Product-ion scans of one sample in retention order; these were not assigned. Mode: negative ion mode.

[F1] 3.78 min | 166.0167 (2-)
strong (>30%): 134.006 57.975
medium (5-30%): 79.956 102.034

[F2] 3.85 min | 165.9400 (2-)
strong (>30%): 134.006 57.975
medium (5-30%): 79.956 102.034 121.983 121.963 122.010 78.081
weak (<5%): 78.062

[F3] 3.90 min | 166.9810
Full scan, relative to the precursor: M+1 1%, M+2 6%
strong (>30%): 166.981
medium (5-30%): 135.010 57.975 121.985 78.082
weak (<5%): 78.059 121.963 78.069 79.956 122.010 78.049 78.095 103.037 78.074 122.025 58.978 134.007 121.993 78.091 128.092 121.944 128.102

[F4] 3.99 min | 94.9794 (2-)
strong (>30%): 76.969 94.980
medium (5-30%): 78.071 78.057 78.080
weak (<5%): 78.086

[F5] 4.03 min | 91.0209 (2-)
strong (>30%): 93.000 74.990
medium (5-30%): 59.966 78.082 91.021 78.059 78.072 75.961
weak (<5%): 78.048 78.096

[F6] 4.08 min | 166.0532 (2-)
strong (>30%): 166.054 79.956
medium (5-30%): 134.006 78.082 121.991 122.010 78.060 78.072 121.967
weak (<5%): 121.980 121.974 57.974 78.086 78.064 78.048 121.953 128.333 110.023

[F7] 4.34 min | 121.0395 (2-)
strong (>30%): 78.062 78.082 78.078 78.071 78.090 78.094 78.057 109.847 78.048
medium (5-30%): 109.838 78.033 109.886 78.101 78.038 79.956 78.028 59.148 128.116 82.039 77.264 52.644 128.128

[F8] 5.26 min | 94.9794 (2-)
strong (>30%): 76.969 94.980
medium (5-30%): 78.062 78.073 78.082

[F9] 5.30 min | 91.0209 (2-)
strong (>30%): 93.000 74.990
medium (5-30%): 78.074 59.966 78.085 78.062 91.021
weak (<5%): 78.069 75.961 78.095

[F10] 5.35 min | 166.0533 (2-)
strong (>30%): 166.054 79.956
medium (5-30%): 121.989 121.968 122.016 78.086
weak (<5%): 78.068 122.000 78.078 78.062 78.092 121.980 78.058 78.073 78.082

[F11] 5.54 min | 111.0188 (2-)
strong (>30%): 111.019 78.061 122.011 78.073 121.983 121.994 78.081 121.961 121.972
medium (5-30%): 78.087 78.095 78.050 78.077 128.062 78.039 95.179 121.941 128.072 122.037 105.227 60.601 121.950

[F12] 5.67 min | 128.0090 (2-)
strong (>30%): 78.086 78.062 121.971 121.985 121.998 78.075 122.016 128.010 78.096 78.049 122.006 78.070 121.960 121.945 122.035
medium (5-30%): 78.058 109.833 78.041 83.314 145.404 109.842 91.868

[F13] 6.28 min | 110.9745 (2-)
strong (>30%): 110.975 79.956
medium (5-30%): 121.990 78.076 122.016 121.972 78.066 95.951 78.081 122.001 78.089 78.093 122.025 78.056
weak (<5%): 127.886 80.964 121.952 95.045 87.301 78.921 71.218 127.874

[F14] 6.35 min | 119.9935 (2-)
strong (>30%): 119.994 121.991
medium (5-30%): 78.062 122.015 78.084 78.072 76.951 121.973 78.096 78.089 78.053 121.944 121.962 78.077 93.790 93.785 63.961 109.830 128.052 78.038 95.159 109.779

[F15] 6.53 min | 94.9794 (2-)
strong (>30%): 76.969 94.980
medium (5-30%): 78.062 78.085
weak (<5%): 78.075

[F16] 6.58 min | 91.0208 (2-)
strong (>30%): 93.000 74.990
medium (5-30%): 59.966 78.074 78.062 91.021 78.087 75.961
weak (<5%): 78.096

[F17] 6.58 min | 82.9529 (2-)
strong (>30%): 82.953
medium (5-30%): 66.958
weak (<5%): 78.086 78.072 78.061 78.050 78.078 78.095 78.038 50.963 59.163

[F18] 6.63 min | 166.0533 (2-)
strong (>30%): 166.054 79.956
medium (5-30%): 78.061 121.986 78.074
weak (<5%): 122.016 78.083 121.997 121.963 78.088 110.156 78.066 78.097 121.974

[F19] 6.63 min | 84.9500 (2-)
strong (>30%): 84.950
medium (5-30%): 68.955 78.071
weak (<5%): 78.059 78.086 78.080 78.095 78.090 78.065 78.032 78.048 78.119 78.016 63.412 86.472 95.954 62.182

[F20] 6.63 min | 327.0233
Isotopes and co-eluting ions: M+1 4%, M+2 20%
strong (>30%): 82.953 121.986 78.084 78.060 122.007 78.073
medium (5-30%): 211.903 121.999 122.020 121.960 78.079 78.046 121.944 78.056 78.090 127.829 121.970 78.095 78.068 121.917 94.993 121.953

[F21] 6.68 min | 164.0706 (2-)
strong (>30%): 147.044 164.071
medium (5-30%): 121.990 72.008 78.060 121.967 78.071 78.086 122.007 78.049 78.095 122.034
weak (<5%): 78.076 121.979 121.995 122.018 78.036 78.024 121.944 121.898

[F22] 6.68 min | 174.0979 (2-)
strong (>30%): 156.074 174.098 121.991 78.073 78.062 121.972 78.087 75.012
medium (5-30%): 122.008 122.019 122.034 121.980 78.095 181.458 78.078 121.960 78.052 78.099 109.770 121.950 100.499 93.790

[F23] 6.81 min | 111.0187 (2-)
strong (>30%): 111.019
medium (5-30%): 121.991 122.010 78.073 121.965 78.065 78.083
weak (<5%): 121.975 78.060 78.098 78.052 78.088 121.950 122.031 122.039 93.790 121.925 128.272 54.425 65.745 97.584 59.242

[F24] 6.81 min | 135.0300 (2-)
strong (>30%): 92.024 135.030
medium (5-30%): 121.992 122.013 65.013 78.063 121.965 78.079 78.089 121.982 78.058 78.072 127.980 109.718 122.005 121.948 78.083 66.009 78.050
weak (<5%): 122.036 109.727 78.099

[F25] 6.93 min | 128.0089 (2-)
strong (>30%): 121.993 78.086 121.969 128.009 122.011 78.064 78.076 78.058 78.095 78.070 78.052
medium (5-30%): 121.946 122.039 121.982 78.099 122.029 78.090 109.807 78.027 95.182 87.298 93.793

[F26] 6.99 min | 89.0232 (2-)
strong (>30%): 89.023 78.085
medium (5-30%): 78.073 78.065 78.052 78.096 95.308 109.956 78.038 109.930 86.831 95.301 109.947 78.042 68.969 75.027 78.080

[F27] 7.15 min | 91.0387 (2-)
strong (>30%): 93.000 74.990
medium (5-30%): 59.013 78.064 59.966 78.085 78.073 75.961

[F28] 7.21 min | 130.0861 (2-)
strong (>30%): 130.086
medium (5-30%): 121.995 121.966 78.061 78.076 78.088 122.008 122.019 121.984 78.082 78.052 78.094 78.099 78.070 121.948 110.037
weak (<5%): 110.051 78.036 140.782 95.387 110.073 128.454

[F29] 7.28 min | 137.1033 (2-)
strong (>30%): 137.104 121.991
medium (5-30%): 78.062 78.085 122.009 78.075 121.975 78.096 121.949 121.964 78.067 78.079 122.028 78.054 78.049 78.090 128.159 109.855 109.843
weak (<5%): 122.129 117.633 109.827

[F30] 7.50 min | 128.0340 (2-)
strong (>30%): 128.034 78.085 121.987 122.012 121.968 78.063
medium (5-30%): 78.096 78.072 122.033 78.058 109.969 78.038 78.048 121.940 78.089 121.959 109.960 78.033 78.133 109.978 83.711

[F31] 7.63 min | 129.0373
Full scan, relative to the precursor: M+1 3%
strong (>30%): 129.038 78.062 121.968 78.086 122.015 121.995 121.983 78.076
medium (5-30%): 78.096 122.005 78.081 121.958 121.942 78.057 78.070 122.035 78.049 122.057 92.058 78.041

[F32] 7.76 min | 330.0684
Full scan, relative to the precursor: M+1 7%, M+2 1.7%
strong (>30%): 61.987 121.987 78.062 78.084 121.964 78.074 122.006 122.017
medium (5-30%): 211.874 78.050 211.851 78.093 78.097 78.057 78.069 122.035 121.942 121.950 110.004 78.045 109.970 205.075

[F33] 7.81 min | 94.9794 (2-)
strong (>30%): 76.969 94.980
medium (5-30%): 78.085 78.061
weak (<5%): 78.072

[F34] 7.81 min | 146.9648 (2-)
strong (>30%): 61.987 121.992 121.970 78.063
medium (5-30%): 78.087 78.074 122.007 78.082 122.017 121.949 78.052 78.057 78.095 122.033 128.084 109.812 122.025 109.821 95.190 109.860 78.041 128.095

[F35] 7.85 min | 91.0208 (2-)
strong (>30%): 93.000 74.990
medium (5-30%): 59.966 78.086 78.061 91.021 78.072 75.961
weak (<5%): 78.051 78.078

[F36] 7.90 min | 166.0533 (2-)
strong (>30%): 166.054 79.956
medium (5-30%): 121.995 78.075
weak (<5%): 78.066 78.089 122.010 78.084 121.975 121.964 80.964 78.050 122.021 121.985 78.060

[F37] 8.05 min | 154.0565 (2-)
strong (>30%): 121.986 78.084 78.060 78.073 122.007 121.960 121.971 78.068 122.017 78.094 121.980
medium (5-30%): 78.047 154.057 121.978 122.037 121.945 128.105 128.095 78.056 78.052 95.182 121.919

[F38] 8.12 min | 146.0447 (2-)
strong (>30%): 74.024 78.073 122.014 78.062 98.024 84.044 78.083
medium (5-30%): 121.972 121.995 121.984 122.003 116.034 122.032 110.045 78.092 78.049 78.097 70.029 121.961 57.033 121.947 78.108

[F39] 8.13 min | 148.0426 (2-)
strong (>30%): 121.992 122.012 121.968 78.089 78.073 78.066 78.098
medium (5-30%): 78.079 109.793 121.978 78.053 78.058 78.084 78.061 122.022 78.041 121.928 78.045 93.790 121.954 84.899 78.070

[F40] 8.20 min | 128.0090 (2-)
strong (>30%): 122.012 121.988 121.970 128.009 78.074 78.086 78.079 121.998 78.059 78.051 78.091 122.036 78.065
medium (5-30%): 78.098 78.069 121.958 109.584 121.903 121.942 78.040 109.576 100.916

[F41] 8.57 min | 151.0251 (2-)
strong (>30%): 151.025 108.019
medium (5-30%): 121.994
weak (<5%): 78.077 78.087 122.015 126.030 121.979 78.069 109.774 122.025 78.063 78.055 78.093 78.098

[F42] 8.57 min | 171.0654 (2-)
strong (>30%): 127.075
medium (5-30%): 121.993 96.959 171.066 122.014 78.077 78.088 78.063 121.975 78.099 122.035 109.539 78.071 121.965 121.948
weak (<5%): 78.054 78.040 127.763 94.955 127.772 109.546

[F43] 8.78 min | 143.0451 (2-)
strong (>30%): 115.050 87.055 121.992 122.014 78.084 84.008 78.074 121.965 121.976 78.066 78.094 78.060 78.053 110.150
medium (5-30%): 122.000 121.950 122.022 122.031 78.105 121.924 78.100 125.034

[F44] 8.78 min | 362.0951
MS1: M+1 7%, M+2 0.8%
strong (>30%): 128.009 121.999 78.087
medium (5-30%): 121.978 122.013 78.079 78.063 78.074 78.100 78.069 121.967 78.054 122.004 122.024 121.949 122.007 122.039 78.042 95.132 263.161 62.905 292.837

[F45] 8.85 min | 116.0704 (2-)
strong (>30%): 116.071 121.991 121.972 122.017 78.078 78.090 78.063
medium (5-30%): 78.073 122.039 78.085 109.863 121.963 78.097 128.150 109.871 128.160 78.068 121.944 78.053 122.028 78.047 52.008

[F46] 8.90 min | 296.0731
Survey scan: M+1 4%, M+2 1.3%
strong (>30%): 61.987 121.998 78.076 78.089
medium (5-30%): 78.066 121.967 122.011 121.987 122.003 121.948 78.051 78.083 122.022 78.094 109.989 78.101 78.080 78.061 122.006 121.928 122.036 222.125

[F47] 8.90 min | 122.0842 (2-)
strong (>30%): 122.085 78.088 78.065 78.077
medium (5-30%): 78.052 78.094 95.067 78.069 78.098 93.792 127.926 109.669 78.102 109.677 127.887 80.423 70.072 86.029 98.925 88.694

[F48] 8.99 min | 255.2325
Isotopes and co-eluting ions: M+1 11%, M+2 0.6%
strong (>30%): 255.233
medium (5-30%): 121.990 78.075 78.086 122.001 122.021 78.062 121.975 213.141
weak (<5%): 122.011 121.950 78.091 78.081 78.101 122.040 109.990 78.054 110.008 222.159 181.838 222.134 109.998

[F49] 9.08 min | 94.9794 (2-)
strong (>30%): 76.969 94.980

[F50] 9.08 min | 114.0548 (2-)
strong (>30%): 114.055 121.996 78.063 78.084
medium (5-30%): 121.965 122.009 78.072 121.985 109.624 78.097 121.946 127.870 78.077 122.020 121.976 127.860 122.033 95.024 78.052 78.043 95.031 50.700

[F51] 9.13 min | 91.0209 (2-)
strong (>30%): 93.000 74.990
medium (5-30%): 78.088 78.076 59.966 91.021 78.067 78.061
weak (<5%): 75.961 78.099

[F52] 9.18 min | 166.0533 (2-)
strong (>30%): 166.054 79.956
medium (5-30%): 121.965 121.994
weak (<5%): 78.060 78.075 122.002 78.080 78.087 80.964 78.091 122.017 121.975 78.066 78.052

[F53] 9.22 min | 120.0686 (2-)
strong (>30%): 120.069 121.970 121.996 78.065 122.016
medium (5-30%): 78.088 121.985 78.098 78.053 78.072 122.035 78.060 78.083 122.005 121.962 78.092 109.960 121.947 93.788 61.915 109.952 95.302

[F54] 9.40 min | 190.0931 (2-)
strong (>30%): 190.094 172.069 127.076
medium (5-30%): 121.996 78.086 78.075 121.967 75.012 122.018 78.060 78.066 78.097 121.985 99.054 122.007 78.052 109.811 122.039 109.822 122.028 121.951 93.790

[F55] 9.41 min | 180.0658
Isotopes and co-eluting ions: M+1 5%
strong (>30%): 180.066 163.039 119.049
medium (5-30%): 93.034 72.008 121.992 78.086 78.061 121.973 122.008 78.072
weak (<5%): 78.051 78.077 121.982 94.986 78.098 122.035 122.019

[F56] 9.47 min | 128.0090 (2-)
strong (>30%): 122.014 128.009 121.986 121.965 78.064 78.083 78.075 122.004 78.097 78.058 121.944
medium (5-30%): 78.052 109.965 122.030 93.788 78.089 109.957 78.092 78.120 78.047 78.035 56.714

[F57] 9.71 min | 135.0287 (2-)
strong (>30%): 75.008 121.995 78.076 121.973 135.029 78.065 122.012 78.085
medium (5-30%): 121.961 78.099 121.982 78.069 78.058 78.094 128.121 78.053 109.844 109.855 122.040 59.013 128.111 128.133

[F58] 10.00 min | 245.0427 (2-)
strong (>30%): 245.043 78.958 152.995
medium (5-30%): 171.006 78.063 121.970 121.996 122.018 129.102 96.968 201.124
weak (<5%): 78.089 78.072 213.372 121.985 78.084 130.086 78.051 78.078

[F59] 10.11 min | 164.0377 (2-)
strong (>30%): 121.991 121.975 122.011 78.075 78.067 122.001 100.039 78.091 122.023 78.085 79.956 164.038 63.961 76.969 78.080
medium (5-30%): 78.101 78.053 109.958 128.258 121.948 109.966 122.042

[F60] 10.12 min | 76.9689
strong (>30%): 76.969
weak (<5%): 59.966 60.547 67.069

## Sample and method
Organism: Mus musculus
Instrument: Thermo Q Exactive HF hybrid Orbitrap
Material: cultured cells
Treatment: DON (6-diazo-5-oxo-L-norleucine)
Run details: chromatography: HILIC; SeQuant ZIC- pHILIC (150 x 2.1mm, 5um)
Data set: Targeting Pancreatic Cancer Metabolic Dependencies through Glutamine Antagonism.
